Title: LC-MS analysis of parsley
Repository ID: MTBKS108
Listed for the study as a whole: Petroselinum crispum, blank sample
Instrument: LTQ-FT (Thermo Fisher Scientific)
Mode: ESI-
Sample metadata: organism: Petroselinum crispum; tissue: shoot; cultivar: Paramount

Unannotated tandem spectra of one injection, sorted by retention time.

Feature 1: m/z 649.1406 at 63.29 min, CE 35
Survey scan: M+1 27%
285.245 31, 315.104 33, 487.044 21, 506.226 20, 514.331 40, 519.691 31, 562.028 26, 575.245 21, 604.476 49, 606.253 1000, 611.490 20, 617.468 123, 618.378 59

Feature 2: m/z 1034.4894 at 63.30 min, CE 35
290.246 65, 308.167 1000, 563.519 30, 569.889 44, 600.198 40, 605.406 55, 696.846 27, 703.625 37, 704.422 84, 719.586 27, 724.532 41, 843.538 27, 846.286 35, 860.146 24, 904.495 51, 936.484 76, 954.471 128, 972.291 545, 973.198 24, 980.890 105, 988.123 29, 988.841 30, 990.368 168, 998.479 249, 1016.348 577

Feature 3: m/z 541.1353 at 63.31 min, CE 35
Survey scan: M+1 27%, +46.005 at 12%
325.152 35, 455.157 60, 495.282 26, 497.078 1000, 499.384 30, 509.402 26, 513.365 21, 523.275 99

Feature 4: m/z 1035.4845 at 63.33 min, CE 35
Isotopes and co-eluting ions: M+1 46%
291.221 43, 308.296 170, 309.173 1000, 377.107 31, 587.257 45, 697.281 23, 869.613 27, 905.312 137, 954.038 22, 955.411 82, 963.287 20, 972.856 157, 973.519 352, 981.303 67, 998.469 54, 999.361 238, 1016.538 119, 1017.301 687

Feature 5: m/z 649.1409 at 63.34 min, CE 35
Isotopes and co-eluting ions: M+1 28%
303.229 38, 326.739 23, 398.158 26, 487.376 34, 502.442 40, 507.284 42, 519.091 43, 559.218 36, 570.524 24, 576.937 32, 583.714 29, 587.452 68, 588.464 41, 603.862 36, 606.127 1000, 617.571 23, 628.712 35, 631.424 71, 632.764 34

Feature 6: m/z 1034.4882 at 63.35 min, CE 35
290.135 52, 308.005 1000, 371.430 41, 564.358 27, 611.101 83, 639.033 83, 683.481 66, 697.391 39, 715.024 96, 782.903 41, 858.210 76, 886.248 27, 904.430 50, 943.867 77, 980.723 238, 990.242 48, 998.380 285, 1016.250 718

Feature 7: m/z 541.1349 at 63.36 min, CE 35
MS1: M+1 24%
455.372 25, 493.472 20, 495.354 66, 497.118 1000, 522.390 31, 523.242 41

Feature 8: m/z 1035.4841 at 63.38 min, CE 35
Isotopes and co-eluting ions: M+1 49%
290.947 28, 308.108 134, 309.147 1000, 377.116 49, 697.344 42, 723.386 24, 843.123 23, 904.680 23, 905.438 138, 955.302 74, 972.241 24, 973.419 408, 981.453 31, 998.554 39, 999.362 220, 1016.754 71, 1017.429 506

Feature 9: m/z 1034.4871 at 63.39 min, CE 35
289.990 40, 306.768 27, 308.205 1000, 376.200 38, 404.201 41, 491.349 23, 590.304 84, 618.402 32, 639.300 46, 672.341 28, 697.445 52, 704.307 88, 715.551 27, 775.373 49, 812.867 63, 824.519 43, 880.309 68, 905.339 22, 946.271 20, 953.968 195, 972.010 102, 972.665 139, 980.577 29, 988.660 50, 990.415 47, 998.231 262, 1016.366 510

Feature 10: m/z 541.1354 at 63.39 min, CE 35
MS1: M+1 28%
455.148 33, 495.128 71, 497.178 1000, 522.388 35, 523.130 77

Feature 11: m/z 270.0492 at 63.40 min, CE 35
116.882 23, 148.985 330, 149.991 88, 151.038 197, 151.990 44, 159.122 40, 180.158 48, 181.007 71, 182.134 71, 183.073 138, 184.175 36, 198.056 46, 201.049 245, 202.119 55, 209.211 21, 224.184 63, 225.064 1000, 226.020 575, 227.107 169, 228.013 69, 241.161 55, 251.076 67

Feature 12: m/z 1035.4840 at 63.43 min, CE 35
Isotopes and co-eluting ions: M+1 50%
309.095 1000, 377.131 40, 587.210 28, 639.050 48, 697.476 29, 903.956 23, 905.343 135, 955.285 86, 972.974 158, 973.628 266, 981.334 34, 999.323 208, 1016.673 190, 1017.416 496

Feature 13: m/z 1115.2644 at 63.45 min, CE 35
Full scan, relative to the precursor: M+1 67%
459.109 64, 589.322 43, 658.925 68, 659.535 112, 702.360 202, 739.463 34, 767.132 74, 782.725 62, 839.327 643, 863.128 47, 932.573 111, 967.284 89, 985.312 286, 1004.383 30, 1019.345 29, 1027.233 689, 1028.669 38, 1039.529 75, 1043.391 54, 1053.553 56, 1055.335 38, 1070.839 1000, 1071.603 49, 1078.367 133, 1097.360 330

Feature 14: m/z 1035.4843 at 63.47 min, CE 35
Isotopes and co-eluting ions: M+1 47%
291.027 25, 307.832 24, 309.073 1000, 310.086 277, 812.490 25, 843.544 36, 844.408 29, 870.136 21, 905.427 24, 906.390 100, 941.050 23, 955.253 33, 956.539 69, 973.465 225, 974.485 311, 982.450 97, 992.739 22, 999.283 178, 1000.434 250, 1017.175 163, 1018.316 643

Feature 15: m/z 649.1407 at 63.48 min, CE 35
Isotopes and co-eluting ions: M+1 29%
589.388 23, 603.198 21, 605.190 1000, 613.112 33, 631.396 55

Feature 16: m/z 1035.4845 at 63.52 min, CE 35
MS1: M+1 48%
291.230 50, 309.127 1000, 310.044 252, 377.354 70, 378.127 61, 587.493 34, 690.440 54, 698.361 28, 724.187 36, 759.180 26, 811.433 21, 843.272 34, 870.158 23, 888.476 32, 905.322 84, 906.587 134, 938.355 26, 955.195 45, 956.176 86, 962.254 27, 973.313 208, 974.411 486, 982.386 94, 999.329 95, 1000.393 366, 1017.479 361, 1018.473 855

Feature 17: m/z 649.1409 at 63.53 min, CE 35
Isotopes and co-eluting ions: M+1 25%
587.378 22, 605.269 1000, 616.588 21, 631.273 42

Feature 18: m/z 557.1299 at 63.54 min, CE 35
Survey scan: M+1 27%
471.126 36, 513.204 1000, 535.047 21

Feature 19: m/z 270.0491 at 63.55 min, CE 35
107.084 28, 117.054 50, 149.077 306, 150.028 97, 151.037 266, 152.031 61, 159.019 90, 169.156 33, 180.191 68, 181.135 68, 182.051 41, 183.054 155, 184.020 39, 196.943 106, 201.152 254, 202.122 117, 224.969 1000, 226.037 521, 227.152 186, 228.082 72, 241.186 47, 242.290 39, 251.103 79, 252.103 24, 253.205 26

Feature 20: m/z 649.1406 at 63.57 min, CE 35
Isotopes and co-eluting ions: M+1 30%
605.141 1000, 631.282 34

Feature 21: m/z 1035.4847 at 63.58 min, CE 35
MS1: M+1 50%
291.154 61, 309.170 1000, 310.199 144, 376.997 31, 639.468 36, 697.403 28, 715.122 33, 716.296 47, 724.545 56, 759.013 38, 760.291 29, 848.108 46, 861.671 31, 870.490 39, 905.341 44, 905.942 62, 906.570 75, 956.303 83, 960.149 30, 973.536 375, 974.413 604, 982.127 48, 992.236 72, 992.840 69, 999.878 273, 1000.643 118, 1017.391 356, 1018.360 713

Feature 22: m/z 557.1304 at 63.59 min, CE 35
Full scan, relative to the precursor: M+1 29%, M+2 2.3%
349.345 21, 471.305 23, 513.109 1000, 535.164 52

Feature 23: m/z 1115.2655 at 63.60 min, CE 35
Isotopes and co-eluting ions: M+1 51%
507.365 44, 563.179 21, 677.444 36, 708.978 39, 765.428 22, 777.470 37, 795.501 168, 821.547 69, 838.686 71, 839.496 1000, 840.626 32, 865.734 38, 902.376 20, 927.182 22, 963.006 22, 985.313 402, 1009.508 48, 1025.585 21, 1027.148 376, 1053.595 61, 1070.872 257, 1096.625 135, 1097.436 547

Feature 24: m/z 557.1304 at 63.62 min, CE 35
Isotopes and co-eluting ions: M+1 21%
469.183 23, 471.130 29, 513.129 1000, 535.039 51

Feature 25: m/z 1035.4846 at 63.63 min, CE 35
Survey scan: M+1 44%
309.135 1000, 310.101 360, 311.176 520, 353.134 98, 475.393 225, 561.139 50, 587.225 325, 698.055 59, 699.613 128, 707.337 229, 767.270 55, 871.563 219, 906.384 104, 907.218 276, 934.893 40, 937.687 50, 941.690 111, 945.265 83, 957.637 129, 961.532 207, 975.227 394, 977.486 297, 983.221 50, 1001.216 282, 1005.475 146, 1009.663 118, 1019.451 771, 1022.767 59

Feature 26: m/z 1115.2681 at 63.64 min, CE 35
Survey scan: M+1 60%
751.460 26, 795.617 107, 796.666 30, 839.355 1000, 840.513 45, 858.263 28, 967.176 26, 984.458 128, 985.419 230, 1027.078 244, 1071.091 76, 1096.262 165, 1097.492 452

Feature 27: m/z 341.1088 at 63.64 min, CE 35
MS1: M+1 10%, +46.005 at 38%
101.003 60, 113.020 98, 119.025 80, 130.866 63, 142.975 147, 161.083 117, 175.177 22, 179.021 1000, 183.068 42, 184.992 28, 199.166 26, 223.099 25, 253.150 41, 261.053 20, 266.718 42, 282.210 31, 295.168 59, 297.247 235, 305.199 49, 309.165 27, 313.011 32, 322.342 66, 323.277 334, 325.112 110

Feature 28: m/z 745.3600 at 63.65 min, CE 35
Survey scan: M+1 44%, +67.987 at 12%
211.194 184, 237.219 198, 278.831 55, 413.323 52, 447.167 188, 507.173 90, 508.661 61, 509.447 193, 544.976 44, 551.544 70, 567.115 89, 575.372 92, 581.625 65, 583.497 47, 611.439 49, 634.941 64, 657.577 46, 667.267 155, 681.062 1000, 693.323 43, 694.492 45, 698.391 117, 699.317 64, 700.076 105, 701.003 62, 711.465 566, 722.874 68, 727.327 278

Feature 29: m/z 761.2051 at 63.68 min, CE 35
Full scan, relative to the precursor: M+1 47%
349.350 24, 389.146 69, 409.268 119, 427.242 478, 451.256 88, 453.066 85, 469.412 142, 471.000 24, 491.333 32, 495.062 27, 509.131 135, 571.078 694, 573.181 524, 585.556 27, 599.286 20, 615.121 1000, 617.009 418, 641.563 30, 655.267 250, 659.121 98, 668.801 32, 698.747 50, 717.130 294

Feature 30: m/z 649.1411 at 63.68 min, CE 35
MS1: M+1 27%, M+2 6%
321.184 25, 330.048 38, 349.170 33, 386.334 44, 387.269 37, 435.430 28, 476.175 44, 511.382 33, 550.414 23, 576.179 24, 578.315 20, 581.951 28, 587.535 34, 588.468 38, 589.848 30, 602.725 22, 604.631 179, 606.269 1000, 613.548 37, 617.416 69, 619.370 23, 628.026 184, 628.954 25, 631.557 113, 632.494 24, 633.605 33

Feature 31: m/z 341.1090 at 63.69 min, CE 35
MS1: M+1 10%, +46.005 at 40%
113.066 166, 118.944 135, 131.001 35, 142.900 155, 148.975 37, 161.054 117, 175.036 112, 179.085 1000, 182.987 98, 185.107 43, 279.146 60, 295.203 137, 297.095 114, 305.264 73, 312.256 33, 313.125 87, 323.199 474, 325.216 48

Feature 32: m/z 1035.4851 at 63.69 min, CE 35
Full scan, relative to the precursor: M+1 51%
309.020 418, 310.216 467, 311.106 318, 330.173 114, 378.211 113, 473.989 52, 475.454 52, 549.126 64, 563.168 145, 587.297 152, 647.450 52, 742.483 72, 779.285 43, 891.571 35, 903.072 217, 907.371 100, 947.731 187, 951.295 43, 975.634 86, 1001.263 56, 1019.183 1000

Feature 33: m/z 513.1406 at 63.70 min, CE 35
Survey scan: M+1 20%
162.999 456, 177.083 42, 187.094 41, 291.293 245, 291.977 49, 307.344 39, 317.994 26, 325.038 57, 331.039 27, 349.090 1000, 351.003 32, 366.207 24, 367.238 86, 425.082 58, 426.838 45, 429.060 43, 440.744 123, 445.100 35, 451.143 80, 453.230 35, 467.090 65, 469.240 723, 477.092 46, 483.186 50, 494.953 83, 498.923 23

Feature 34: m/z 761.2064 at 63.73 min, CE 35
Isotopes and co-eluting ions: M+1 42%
269.310 37, 289.201 22, 409.205 237, 427.275 562, 451.205 90, 453.143 78, 469.158 133, 471.087 55, 491.363 37, 509.231 145, 571.093 943, 573.186 789, 585.260 40, 597.000 25, 615.204 1000, 617.073 411, 655.194 266, 659.059 95, 699.114 59, 715.061 24, 717.132 354, 718.123 24, 743.596 35

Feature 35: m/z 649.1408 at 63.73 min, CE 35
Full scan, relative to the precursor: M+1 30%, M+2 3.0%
300.214 34, 319.124 20, 435.165 48, 489.342 33, 533.894 22, 535.425 26, 554.880 28, 562.216 27, 587.262 53, 588.480 29, 604.044 139, 605.136 48, 606.294 1000, 614.390 38, 616.447 20, 617.169 50, 618.228 82, 631.355 105, 632.343 77

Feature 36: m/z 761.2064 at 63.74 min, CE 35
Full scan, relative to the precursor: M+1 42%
410.090 119, 427.137 265, 428.218 618, 430.378 40, 451.202 202, 452.148 37, 454.198 77, 469.178 66, 470.208 92, 472.170 96, 491.058 37, 509.665 43, 510.319 107, 544.919 102, 546.449 70, 571.231 392, 572.233 661, 573.260 219, 574.176 915, 585.347 79, 598.101 81, 615.388 250, 616.099 1000, 617.275 214, 618.229 519, 656.243 466, 659.950 111, 717.938 546

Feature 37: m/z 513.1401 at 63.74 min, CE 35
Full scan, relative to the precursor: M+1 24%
162.905 313, 183.939 40, 186.814 21, 259.167 24, 291.219 61, 292.218 29, 349.139 1000, 367.151 121, 381.266 40, 425.357 31, 437.351 27, 445.377 56, 466.779 26, 467.398 54, 469.168 338, 471.248 35, 475.404 62, 477.118 37, 495.222 84

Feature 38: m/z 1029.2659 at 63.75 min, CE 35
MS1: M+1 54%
617.062 35, 648.449 27, 650.311 30, 658.710 67, 676.953 21, 691.749 27, 812.041 20, 820.865 113, 829.169 45, 842.394 63, 865.512 51, 909.366 82, 943.382 43, 950.203 23, 985.179 1000, 1010.668 48

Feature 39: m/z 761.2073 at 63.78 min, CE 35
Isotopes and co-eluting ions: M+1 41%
409.306 109, 427.260 466, 451.108 77, 453.268 34, 469.149 125, 471.025 26, 491.226 24, 495.031 30, 509.188 123, 571.174 650, 572.705 54, 573.312 706, 615.194 1000, 617.155 395, 655.235 274, 659.094 73, 699.025 43, 716.612 52, 717.269 229, 743.154 38

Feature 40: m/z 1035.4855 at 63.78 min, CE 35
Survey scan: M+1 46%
309.102 1000, 338.656 50, 341.244 41, 379.373 44, 503.193 22, 576.389 28, 692.878 39, 697.587 70, 705.600 108, 715.125 28, 759.086 62, 787.387 82, 843.233 22, 862.436 27, 905.331 52, 955.177 131, 973.324 398, 981.485 74, 990.692 66, 991.628 51, 999.315 447, 1013.000 66, 1017.261 989

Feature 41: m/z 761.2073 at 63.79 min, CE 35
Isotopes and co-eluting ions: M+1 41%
409.406 60, 410.293 183, 427.132 251, 428.274 434, 451.376 81, 452.432 39, 453.327 64, 454.207 34, 469.400 120, 496.219 31, 509.228 35, 510.286 124, 571.036 333, 572.123 735, 573.229 230, 574.236 652, 615.241 279, 616.206 1000, 618.126 386, 655.578 102, 656.255 330, 660.037 73, 699.764 58, 702.020 32, 717.455 147, 718.287 237, 739.543 41, 743.789 41

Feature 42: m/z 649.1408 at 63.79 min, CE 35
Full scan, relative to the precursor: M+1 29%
326.989 24, 473.159 27, 477.091 62, 561.552 48, 578.522 22, 581.560 21, 594.679 22, 603.456 80, 604.360 46, 606.071 1000, 613.164 30, 617.394 24, 618.353 54, 631.225 58, 632.160 118

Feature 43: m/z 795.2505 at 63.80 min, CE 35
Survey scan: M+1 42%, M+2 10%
252.984 31, 345.136 26, 452.871 22, 473.197 35, 542.787 25, 563.524 59, 576.927 22, 582.465 29, 651.269 46, 661.443 29, 675.160 55, 719.380 30, 721.330 23, 727.210 23, 731.183 39, 749.680 58, 750.830 376, 751.499 1000, 757.519 49, 763.350 60, 777.023 153

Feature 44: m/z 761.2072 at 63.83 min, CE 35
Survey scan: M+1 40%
409.829 126, 427.227 202, 428.254 448, 452.185 41, 454.290 96, 469.176 117, 470.176 192, 471.114 69, 472.152 44, 509.124 74, 510.222 141, 571.124 273, 572.138 792, 573.252 430, 574.269 593, 598.276 42, 615.072 331, 616.052 1000, 617.365 188, 618.098 388, 655.403 84, 656.230 292, 658.077 38, 660.255 43, 699.921 86, 717.067 91, 718.053 238, 743.613 77

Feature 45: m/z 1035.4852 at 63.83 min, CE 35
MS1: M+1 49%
309.193 962, 377.050 237, 411.165 53, 473.056 74, 479.423 37, 587.209 118, 669.065 50, 685.281 44, 697.417 80, 723.543 42, 740.834 72, 833.079 71, 855.208 61, 905.321 246, 941.305 84, 954.331 24, 955.422 198, 963.530 124, 973.468 755, 981.338 199, 991.233 162, 999.361 407, 1017.286 1000

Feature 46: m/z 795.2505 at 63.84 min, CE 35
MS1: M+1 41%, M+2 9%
483.014 23, 563.098 51, 586.954 60, 595.160 20, 702.604 36, 730.820 93, 751.321 1000, 772.455 37, 780.327 20

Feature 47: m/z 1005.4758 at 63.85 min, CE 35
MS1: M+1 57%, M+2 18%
305.868 27, 309.208 1000, 609.717 22, 917.391 112, 943.404 25, 961.080 100, 965.679 37, 986.068 91, 987.356 295

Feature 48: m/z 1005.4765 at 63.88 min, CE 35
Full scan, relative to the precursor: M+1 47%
308.989 1000, 917.254 63, 943.479 147, 961.414 26, 985.928 58, 987.330 121

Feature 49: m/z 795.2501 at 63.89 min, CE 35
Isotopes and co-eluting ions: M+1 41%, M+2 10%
563.029 53, 601.730 27, 730.982 69, 733.401 21, 751.163 1000, 756.594 30, 758.977 46, 773.162 89, 776.872 38

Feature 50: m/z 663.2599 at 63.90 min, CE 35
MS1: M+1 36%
245.142 33, 261.161 39, 263.173 58, 307.072 21, 317.194 32, 339.171 27, 569.243 29, 587.211 1000, 601.287 25, 619.014 50, 631.278 682, 645.357 23

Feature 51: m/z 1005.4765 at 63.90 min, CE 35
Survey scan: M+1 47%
291.098 45, 309.074 1000, 310.046 236, 890.100 24, 918.247 63, 920.138 23, 944.452 127, 945.566 24, 986.047 63, 987.167 77, 988.361 370
